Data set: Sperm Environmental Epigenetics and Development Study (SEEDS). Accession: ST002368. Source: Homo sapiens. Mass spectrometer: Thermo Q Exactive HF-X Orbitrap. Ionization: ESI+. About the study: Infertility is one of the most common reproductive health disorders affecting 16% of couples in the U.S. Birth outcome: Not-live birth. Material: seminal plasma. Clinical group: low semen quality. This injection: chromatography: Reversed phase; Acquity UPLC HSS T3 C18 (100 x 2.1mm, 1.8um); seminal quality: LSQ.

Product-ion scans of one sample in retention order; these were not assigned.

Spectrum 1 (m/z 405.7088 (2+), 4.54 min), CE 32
>15%	84.0808	86.0965	87.0554	95.0605	110.0715	129.1025	136.0872	164.0820	292.1401	318.6599	327.1716	375.2009	383.7138	384.2152

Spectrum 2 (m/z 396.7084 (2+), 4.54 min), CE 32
>15%	60.0447	72.0809	84.0808	86.0965	106.0500	129.1024	187.1079	215.1030	578.3143
<15%	110.0721	127.0865	142.0870	216.1355	473.2736

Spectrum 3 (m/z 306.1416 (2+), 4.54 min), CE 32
>15%	84.0447	86.0965	87.0553	101.0711	115.0504	132.1023	226.5926	240.5883	384.1499	452.1880	480.1896	497.2345
<15%	243.1342	297.6241

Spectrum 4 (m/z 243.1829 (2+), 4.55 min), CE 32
>15%	84.0446	86.0966	102.0913	104.1072	110.0715	123.1170	132.1021	197.1286	229.0017	302.1969
<15%	101.0716	169.5322	178.5367	214.0547

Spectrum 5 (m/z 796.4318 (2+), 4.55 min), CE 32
>15%	110.0715	129.1022	156.0774	201.1236	229.1179	344.1440
<15%	249.0999	266.1605	267.1086	415.1861	479.3069	787.3930	787.9119	799.4294

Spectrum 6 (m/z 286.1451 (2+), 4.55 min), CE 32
>15%	84.0444	86.0964	87.0553	115.0503	129.0661	132.1019	197.1282	246.1165	255.1204	283.1030	313.1149
<15%	69.0701	184.0715	312.1320

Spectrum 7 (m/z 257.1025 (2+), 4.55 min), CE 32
>15%	84.0444	86.0966	101.0709	162.5522	176.5510	194.0804	213.5864	233.5843	235.0717	242.0973	242.5973	242.9279	257.0994	354.0480

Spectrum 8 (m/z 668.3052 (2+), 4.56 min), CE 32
>15%	101.0713	106.0499	129.1025	141.0663	159.0767	187.0724	193.0819	216.0983	303.1321	615.7794	659.3036	659.7917	668.3031	928.4443

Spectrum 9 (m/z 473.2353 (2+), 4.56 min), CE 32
>15%	72.0807	74.0600	84.0444	84.0808	86.0962	110.0716	129.1020	201.1223
<15%	102.0549	120.0652	136.0766	141.0669	159.0773	237.1266

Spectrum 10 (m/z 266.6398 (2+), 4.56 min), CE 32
>15%	86.0964	120.0810
<15%	51.6156	55.1358	84.0448	101.0715	110.0719	112.1129	132.1024	237.9112	248.1188	249.1071	257.1040	385.2256

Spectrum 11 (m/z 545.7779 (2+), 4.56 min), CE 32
>15%	530.7745	545.7783
<15%	84.0444	110.0716	125.0713	143.0815	173.0923	183.0765	201.0866	474.2316	489.2389	489.7420	531.2749	536.7786

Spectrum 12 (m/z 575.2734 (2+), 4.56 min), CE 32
>15%	84.0445	84.0809	101.0711	106.0500	129.1023	173.0558	175.0715	193.0820	216.0981	226.1191	244.1297	272.1244	355.1633	742.3735

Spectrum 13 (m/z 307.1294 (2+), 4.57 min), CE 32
>15%	84.0440	84.0812	86.0969	87.0557	115.0500	132.1030	133.0173	164.1068	173.0491	191.0591	218.5814	232.5807	241.5911	260.6073

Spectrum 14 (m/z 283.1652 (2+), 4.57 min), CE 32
>15%	110.0714	219.1496	228.1552	237.1603	251.1578	260.1625	260.6644	274.1594	283.1663	285.0100	301.0589
<15%	205.1513	228.6543	251.6558

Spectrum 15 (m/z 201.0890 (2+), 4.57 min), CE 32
>15%	72.0810	84.9596	86.0964	121.5448	135.0495	141.1029	144.0552	156.1029	159.0135	173.0490	185.0760	187.0218	191.0593	194.0825

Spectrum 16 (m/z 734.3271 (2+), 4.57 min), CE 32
>15%	101.0710	129.1017	193.0820	216.0970	237.0863	265.0813	303.1292	654.7897	698.3111	701.3188	707.3129	707.8064	716.3150	725.3199

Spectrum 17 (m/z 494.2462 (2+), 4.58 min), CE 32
>15%	70.0651	72.0806	84.0444	84.0808	86.0964	88.0390	101.0708	110.0714	129.1019	441.7249	450.2378	472.2520
<15%	158.0913	472.7482

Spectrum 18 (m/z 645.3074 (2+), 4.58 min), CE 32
>15%	110.0715	129.1030	636.7917
<15%	101.0710	111.0756	130.0500	147.0767	156.0750	201.1247	244.1296	251.1460	617.0054	637.3019	638.6794

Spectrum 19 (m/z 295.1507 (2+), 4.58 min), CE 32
>15%	84.0445	86.0964	87.0554	101.0711	115.0501	132.1018	197.1284	198.0881	216.0982	243.1337	246.1162	250.8915	255.1204
<15%	263.6345

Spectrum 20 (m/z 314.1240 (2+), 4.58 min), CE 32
>15%	86.0965	170.5503	234.5799	235.0728	249.0698	257.5823	258.0844	300.0624	314.1202
<15%	84.0444	136.0628	166.0727	248.5772	282.0561

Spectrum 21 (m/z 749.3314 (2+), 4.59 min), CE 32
>15%	110.0718	129.1031	193.0817	201.1226	216.0979	237.0858	247.0706	701.3152	707.3055	722.3207	731.3180	740.3290	740.8149	749.3424

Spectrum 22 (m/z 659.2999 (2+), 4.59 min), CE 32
>15%	101.0710	106.0499	110.0715	129.1021	193.0825	197.1291	216.0973	226.1183	257.1234	258.1075	275.1356	298.1442	412.1837	910.4328

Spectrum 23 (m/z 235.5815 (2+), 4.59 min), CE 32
>15%	86.0965	130.9792	178.0682	187.0735	207.0318	235.5817
<15%	187.5748	190.5657	199.5712	205.0163	206.0631	225.0182	243.0284	355.1292

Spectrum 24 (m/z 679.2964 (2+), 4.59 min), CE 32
>15%	679.2966
<15%	101.0708	110.0719	129.1021	141.0661	159.0746	187.0703	528.7478	529.2305	586.2748	663.9663	664.2941	670.2926	670.7861

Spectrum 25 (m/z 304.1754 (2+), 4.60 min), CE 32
>15%	85.0282	125.0597	143.0703	236.5831	237.5788	281.1713	304.1733
<15%	84.0803	86.0959	110.0715	217.1176	236.0836	237.0845	245.1025

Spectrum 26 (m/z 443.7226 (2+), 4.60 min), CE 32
>15%	84.0445	84.0811	86.0965	88.0395	110.0715	129.1024	130.0497	201.1237	421.7292
<15%	70.0654	147.0777	156.0777	204.0997	413.2147

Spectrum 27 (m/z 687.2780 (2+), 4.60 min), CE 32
>15%	101.0706	110.0718	129.1027	141.0656	159.0765	201.1236	536.7349	537.2303	594.2466	594.7490	659.8422	660.3567	678.2621	678.7606

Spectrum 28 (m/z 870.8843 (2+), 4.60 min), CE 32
>15%	861.8737	862.3630	862.8605	870.8733
<15%	129.1021	195.0833	212.1035	217.0825	230.1155	256.1435	742.3318	742.8289	863.3421	1063.4602

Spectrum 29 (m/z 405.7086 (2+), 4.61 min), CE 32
>15%	84.0451	84.0812	86.0966	110.0714	129.1029	156.0778	263.0530	289.0805	317.0756	345.0681	346.0710	359.0781	377.0954	383.7127

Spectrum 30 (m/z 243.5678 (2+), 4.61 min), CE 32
>15%	70.0286	88.0392	90.0550	176.0411	185.0469	185.5492	191.0471	212.0513	235.0574	337.0609
<15%	162.0442	163.5454	200.0521	397.0812

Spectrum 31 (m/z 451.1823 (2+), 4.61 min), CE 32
>15%	87.0554	187.0713	201.1236	204.0981	225.0181	229.1181	470.1559
<15%	86.0965	170.0449	243.0296	284.0908	344.1455	355.1296	381.1076

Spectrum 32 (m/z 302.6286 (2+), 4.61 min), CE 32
>15%	159.0767	187.0727	235.5815	236.0825
<15%	86.0963	88.0395	178.0686	284.0945

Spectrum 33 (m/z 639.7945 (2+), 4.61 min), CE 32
>15%	101.0711	106.0498	129.1021	175.0714	181.0613	193.0819	216.0983	337.1519	355.1613	383.1572	578.2706	639.8022	754.3403	853.4080

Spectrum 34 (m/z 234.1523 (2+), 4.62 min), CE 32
>15%	72.0809	110.0713	156.0770
<15%	55.0546	86.0965	135.9444	157.0795	171.1501	185.1648	188.1074	189.9917	207.0323	269.1606	368.2300

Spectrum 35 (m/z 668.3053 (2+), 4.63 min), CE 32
>15%	101.0707	106.0498	129.1025	141.0660	159.0766	175.0715	187.0720	193.0823	216.0977	615.7853	659.2952	659.7903	668.3048	928.4457

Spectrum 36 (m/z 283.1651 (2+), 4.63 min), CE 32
>15%	110.0716	228.1554	251.1566	260.1632	266.1180	268.9824	283.1634	285.0096	301.0606
<15%	137.0468	215.8379	219.1520	260.6641	267.0036

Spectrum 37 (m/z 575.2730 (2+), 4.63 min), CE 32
>15%	84.0444	84.0809	86.0965	101.0715	110.0718	129.1025	175.0727	187.1446	193.0827	201.1235	216.0986	244.1303	742.3690	957.4545

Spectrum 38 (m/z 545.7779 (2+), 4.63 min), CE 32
>15%	110.0717	530.7723	545.7780
<15%	84.0445	84.0806	86.0962	129.1026	143.0818	173.0923	331.1609	474.2331	489.2406	489.7415	531.2792

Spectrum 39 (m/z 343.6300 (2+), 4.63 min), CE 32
>15%	86.0965	87.0554	201.1236	229.1185
<15%	88.0395	110.0715	130.0653	141.1025	156.1020	159.0917	183.1132	202.1269	253.0930	305.5982

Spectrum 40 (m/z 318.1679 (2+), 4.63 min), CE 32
>15%	85.0285	110.0714	130.0499	203.6281	286.1609	295.1654	295.6692	318.1686
<15%	84.0445	156.0772	245.1459	277.1558	286.6617	309.1645

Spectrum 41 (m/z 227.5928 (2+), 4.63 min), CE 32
>15%	86.0964	160.0919	168.9249	183.9126	185.9274	201.9210	203.9387	210.9920	213.9223	219.0806	230.0012
<15%	112.1120	170.0805	247.0124

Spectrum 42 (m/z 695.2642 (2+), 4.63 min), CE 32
>15%	129.1018	642.7440	686.2563	695.2662
<15%	101.0706	141.0663	159.0759	602.2311	625.8197	643.2514	677.2611	677.7601	685.8712	686.7552

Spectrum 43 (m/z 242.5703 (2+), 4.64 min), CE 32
>15%	110.0714	183.9123	184.0493	201.9229	227.9393	229.0011
<15%	86.0967	90.0553	104.1073	184.5475	196.9190	203.9380	225.0996	229.9181

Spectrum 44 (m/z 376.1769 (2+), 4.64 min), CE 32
>15%	84.0446	84.0808	86.0965	101.0713	110.0717	132.1028	175.0502	197.1301	243.1324	319.1577
<15%	100.8489	115.3392	129.1017	309.1279

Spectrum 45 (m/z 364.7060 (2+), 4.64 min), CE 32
>15%	308.1643	364.7064
<15%	70.0653	84.0445	86.0966	110.0601	112.0872	128.0709	166.1141	222.6563	230.6355	287.1788	308.6659	343.1848

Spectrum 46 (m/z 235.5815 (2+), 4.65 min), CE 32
>15%	178.0684	187.0736	235.5813
<15%	86.0966	169.0628	187.5764	190.5665	196.0773	199.5711	206.0646	225.0194	243.0322	284.0945	355.1280

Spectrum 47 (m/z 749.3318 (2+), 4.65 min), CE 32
>15%	193.0818	216.0977	237.0865	247.0710	303.1282	701.3102	701.8054	707.3069	722.3193	722.8065	731.3207	740.3308	740.8085	749.3301

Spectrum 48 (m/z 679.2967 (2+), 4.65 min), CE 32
>15%	679.2963
<15%	101.0706	110.0719	129.1034	141.0656	159.0757	187.0705	430.1592	528.7491	529.2384	586.2646	586.7667	670.2805	670.8113

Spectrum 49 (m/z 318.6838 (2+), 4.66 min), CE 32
>15%	84.0444	130.0500	246.1546	255.1600	269.1573	295.6803	318.6835
<15%	110.0715	156.0766	218.1598	232.1579	296.1816	352.2470	454.2706

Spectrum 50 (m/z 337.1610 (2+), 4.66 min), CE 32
>15%	70.0652	72.0809	84.0444	86.0602	98.0967	102.0551	152.0707	188.0930	206.1023	213.1234	230.1386	258.1329	276.1444	433.2042

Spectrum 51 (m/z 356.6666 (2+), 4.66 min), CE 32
>15%	70.0653	86.0965	87.0554	110.0715	132.0780	134.0450	156.0773	178.0733	209.1402	219.1294	224.0776	237.1352	352.1617	370.2091

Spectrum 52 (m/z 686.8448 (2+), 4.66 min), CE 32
>15%	110.0715	253.0931	349.1259	367.1372	457.1848	482.1631	686.8450
<15%	156.0765	235.0824	327.1291	350.1133	465.1317	659.8425	669.2281

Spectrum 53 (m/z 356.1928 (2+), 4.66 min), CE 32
>15%	72.0808	84.0448	86.0965	87.0557	110.0715	134.0449	156.0772	178.0725	209.1403	219.1290	224.0775	334.1536	352.1604	370.2099

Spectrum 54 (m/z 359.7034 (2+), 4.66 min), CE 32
>15%	86.0965	110.0714	239.1370	359.7065
<15%	84.0445	84.0809	185.1648	213.1594	223.1553	251.1503	269.1617	271.0002	280.1582	294.1568

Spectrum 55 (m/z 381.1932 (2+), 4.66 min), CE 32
>15%	84.0447	86.0967	87.0555	88.0392	106.0502	117.0549	188.1042	304.1592	349.6758	372.1903	372.6808	381.1905	417.2433	546.2861

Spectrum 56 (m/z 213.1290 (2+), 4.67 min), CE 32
>15%	70.0653	110.0715	116.0709	156.0766	183.9108	195.0854	198.9871
<15%	88.0759	159.0134	167.0923	168.9747	178.0608	185.1033	201.9246

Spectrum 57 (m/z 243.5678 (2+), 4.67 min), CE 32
>15%	85.0285	185.0812
<15%	60.0811	83.0493	101.0598

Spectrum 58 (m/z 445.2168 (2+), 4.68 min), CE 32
>15%	72.0809	84.0446	84.0809	102.0552	118.0864	129.1024	227.0654	239.1504	240.1340	337.1508	355.1617	361.2084	472.2414	489.2685

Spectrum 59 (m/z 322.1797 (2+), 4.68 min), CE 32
>15%	243.6431	300.1847	300.6864
<15%	70.0654	84.0446	86.0966	110.0604	112.0873	166.1139	175.1202	222.6570	244.1437	288.2027	291.6694

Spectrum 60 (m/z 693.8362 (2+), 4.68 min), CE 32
>15%	110.0716	637.2950	693.8383
<15%	101.0711	129.1025	157.0976	183.1495	195.0871	276.1561	620.3101	637.7953	684.8343	685.3235	1176.5264
